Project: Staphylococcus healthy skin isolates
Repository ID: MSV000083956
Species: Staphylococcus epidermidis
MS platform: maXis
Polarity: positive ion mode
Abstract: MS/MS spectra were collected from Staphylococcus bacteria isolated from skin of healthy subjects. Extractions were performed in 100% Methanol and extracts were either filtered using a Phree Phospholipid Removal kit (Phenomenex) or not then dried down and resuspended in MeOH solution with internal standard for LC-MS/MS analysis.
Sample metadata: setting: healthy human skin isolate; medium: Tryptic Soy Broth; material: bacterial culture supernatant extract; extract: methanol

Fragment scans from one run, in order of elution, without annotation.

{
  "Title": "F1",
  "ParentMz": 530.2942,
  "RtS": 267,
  "peak_mz": [126.057,155.078,162.087,229.155,301.092,338.173,385.208,416.131,504.223,528.149],
  "i": [147,235,225,1000,140,130,149,130,135,171]
}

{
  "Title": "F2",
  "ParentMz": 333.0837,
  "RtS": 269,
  "peak_mz": [88.901,129.106,186.125,230.085,231.099,258.098,279.234,287.079,305.098,333.087],
  "i": [147,147,139,217,215,131,162,246,309,1000]
}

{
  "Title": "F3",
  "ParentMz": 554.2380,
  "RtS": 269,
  "peak_mz": [116.073,212.100,264.107,280.145,292.098,293.112,308.139,309.141,326.208,360.188],
  "i": [384,276,305,788,866,352,1000,491,326,570]
}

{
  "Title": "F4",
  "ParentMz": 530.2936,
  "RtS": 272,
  "peak_mz": [179.106,208.050,229.157,230.153,257.083,299.145,397.181,420.177,427.297,530.292],
  "i": [152,146,1000,176,152,165,152,171,168,266]
}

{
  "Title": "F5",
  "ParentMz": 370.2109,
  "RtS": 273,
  "peak_mz": [178.064,183.129,188.041,206.056,211.146,229.153,230.158,273.134,274.140,301.134],
  "i": [94,100,103,260,192,1000,179,869,134,530]
}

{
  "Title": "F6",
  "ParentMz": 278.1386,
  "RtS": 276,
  "peak_mz": [101.069,149.030,150.053,166.083,192.081,205.104,218.113,219.103,233.142,260.126],
  "i": [406,368,361,1000,564,692,587,323,414,331]
}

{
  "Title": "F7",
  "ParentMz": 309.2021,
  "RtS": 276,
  "peak_mz": [104.055,215.170,219.083,231.132,235.125,265.088,284.120,307.177,307.246,307.668],
  "i": [767,479,795,795,836,384,740,918,589,1000]
}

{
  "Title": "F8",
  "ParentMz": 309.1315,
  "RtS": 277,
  "peak_mz": [87.047,161.067,175.131,191.188,227.140,237.092,273.174,280.147,307.165,309.134],
  "i": [119,141,125,103,125,149,133,133,80,1000]
}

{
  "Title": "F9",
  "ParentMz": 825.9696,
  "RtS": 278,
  "peak_mz": [229.149,264.883,344.185,404.186,510.210,557.571,692.230,693.817,693.934,825.969],
  "i": [314,174,187,206,172,150,161,182,161,1000]
}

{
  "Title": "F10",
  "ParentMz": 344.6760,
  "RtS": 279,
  "peak_mz": [116.066,222.061,240.078,250.065,251.077,268.069,268.099,300.115,335.149,336.155],
  "i": [499,336,533,185,173,161,180,163,1000,355]
}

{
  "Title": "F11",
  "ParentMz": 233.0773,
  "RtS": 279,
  "peak_mz": [215.139,217.079,233.081],
  "i": [227,266,1000]
}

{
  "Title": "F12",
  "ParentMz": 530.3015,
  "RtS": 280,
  "peak_mz": [147.108,166.087,218.148,229.153,236.061,324.233,334.171,353.012,443.917,509.212],
  "i": [245,205,241,1000,234,209,252,212,227,209]
}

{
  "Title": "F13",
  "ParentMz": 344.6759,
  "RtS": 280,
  "peak_mz": [116.073,141.087,216.124,222.067,223.161,229.153,268.073,315.117,335.152,343.134],
  "i": [687,277,286,364,244,525,332,309,1000,346]
}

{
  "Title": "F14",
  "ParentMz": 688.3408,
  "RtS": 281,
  "peak_mz": [211.148,229.156,240.070,268.072,326.207,335.145,440.245,441.254,573.285,688.350],
  "i": [612,606,272,275,642,1000,376,272,472,376]
}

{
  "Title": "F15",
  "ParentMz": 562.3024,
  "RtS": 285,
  "peak_mz": [86.085,118.091,199.109,233.152,278.189,286.206,295.130,295.158,342.177,358.201],
  "i": [772,913,1000,924,815,957,761,804,783,837]
}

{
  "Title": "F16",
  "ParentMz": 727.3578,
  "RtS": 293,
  "peak_mz": [183.150,211.144,261.070,326.209,374.159,375.157,376.165,402.160,612.297,727.355],
  "i": [191,398,313,1000,892,217,160,228,167,427]
}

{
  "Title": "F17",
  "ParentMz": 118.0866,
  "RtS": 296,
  "peak_mz": [76.030,105.783,118.086],
  "i": [118,81,1000]
}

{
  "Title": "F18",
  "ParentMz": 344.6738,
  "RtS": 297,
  "peak_mz": [116.044,116.070,117.072,183.152,212.147,250.050,267.083,268.069,335.152,336.145],
  "i": [133,1000,143,93,103,158,134,427,899,168]
}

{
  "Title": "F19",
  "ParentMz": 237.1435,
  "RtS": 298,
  "peak_mz": [149.059,163.073,178.053,178.082],
  "i": [655,1000,897,517]
}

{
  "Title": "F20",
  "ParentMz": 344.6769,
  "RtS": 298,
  "peak_mz": [87.099,116.070,166.122,222.053,229.146,233.009,250.061,268.074,335.155,336.150],
  "i": [112,586,125,104,104,159,251,299,1000,287]
}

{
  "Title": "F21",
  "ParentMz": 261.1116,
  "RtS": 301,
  "peak_mz": [220.890,221.032,233.132],
  "i": [1000,980,680]
}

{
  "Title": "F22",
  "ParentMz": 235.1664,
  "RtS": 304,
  "peak_mz": [137.047,157.032,177.018,206.982,230.917,235.166],
  "i": [33,111,102,67,115,1000]
}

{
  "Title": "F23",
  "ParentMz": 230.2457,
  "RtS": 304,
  "peak_mz": [95.086,97.103,121.104,181.091,195.115,197.136,207.033,213.138,213.187,230.243],
  "i": [154,174,218,99,96,172,134,142,148,1000]
}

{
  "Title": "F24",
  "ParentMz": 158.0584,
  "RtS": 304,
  "peak_mz": [89.057,103.076,117.095,118.086,139.108],
  "i": [1000,509,396,396,225]
}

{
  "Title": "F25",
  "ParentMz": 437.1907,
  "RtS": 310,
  "peak_mz": [178.085,210.138,231.117,236.813,265.183,277.131,301.074,303.111,317.154,437.187],
  "i": [85,85,122,76,83,90,99,112,85,1000]
}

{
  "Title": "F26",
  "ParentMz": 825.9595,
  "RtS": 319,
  "peak_mz": [229.925,247.891,260.854,293.010,293.897,823.327,823.409,824.375,824.442,825.961],
  "i": [172,175,183,203,169,198,166,246,166,1000]
}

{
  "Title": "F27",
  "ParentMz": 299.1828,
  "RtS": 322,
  "peak_mz": [175.141,176.080,193.120,257.242,261.182,276.264,279.243,280.228,281.198,299.179],
  "i": [206,209,178,156,150,167,187,159,145,1000]
}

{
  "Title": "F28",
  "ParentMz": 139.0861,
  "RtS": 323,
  "peak_mz": [77.357,139.086],
  "i": [163,1000]
}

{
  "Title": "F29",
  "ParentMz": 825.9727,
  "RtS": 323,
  "peak_mz": [235.126,337.913,364.839,446.080,454.906,640.250,693.952,694.341,797.879,825.971],
  "i": [153,212,161,203,206,181,167,153,181,1000]
}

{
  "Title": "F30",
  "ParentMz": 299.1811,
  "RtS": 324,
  "peak_mz": [95.087,198.970,209.138,239.237,240.243,241.243,253.068,253.167,257.253,299.185],
  "i": [128,200,211,253,102,113,147,275,332,1000]
}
